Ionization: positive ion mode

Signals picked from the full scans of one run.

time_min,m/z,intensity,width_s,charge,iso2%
1.48,722.549,2.5e5,9,1,-
1.48,737.494,2.3e5,9,-,-
1.48,716.551,2.0e5,9,-,-
1.48,745.421,2.0e5,9,1,-
1.48,717.388,2.0e5,9,-,-
1.48,709.514,2.0e5,9,1,-
1.48,726.657,1.5e5,9,-,-
1.48,708.495,1.4e5,9,-,-
1.48,704.414,1.4e5,9,-,-
1.48,709.128,1.2e5,9,-,-
1.48,706.068,1.2e5,9,-,-
1.50,727.460,8.4e5,9,1,-
1.50,745.629,6.0e5,9,-,-
1.50,746.599,5.0e5,9,-,-
1.50,718.568,4.9e5,9,-,-
1.50,709.557,4.4e5,9,-,-
1.50,746.503,3.3e5,9,-,-
1.50,740.235,2.5e5,9,-,-
1.50,705.482,2.3e5,9,-,-
1.50,744.549,1.4e5,9,-,-
1.51,720.587,1.4e6,9,-,-
1.51,715.584,9.6e5,9,-,-
1.51,743.434,5.8e5,9,1,-
1.51,713.569,4.7e5,9,-,-
1.51,723.489,4.7e5,9,-,-
1.51,718.604,3.2e5,9,-,-
1.51,712.545,2.7e5,9,-,-
1.51,707.863,2.5e5,9,2,-
1.51,715.907,2.4e5,9,-,-
1.51,741.677,2.4e5,9,-,-
1.51,708.424,1.6e5,9,2,-
1.51,700.524,1.5e5,9,-,-
1.51,729.599,1.3e5,9,-,-
1.52,722.506,7.2e5,9,-,-
1.52,705.131,6.6e5,9,-,-
1.52,743.615,5.9e5,9,1,-
1.52,718.882,2.9e5,9,-,-
1.52,709.680,2.7e5,9,-,-
1.52,718.294,1.9e5,9,-,-
1.52,717.364,1.7e5,7,-,-
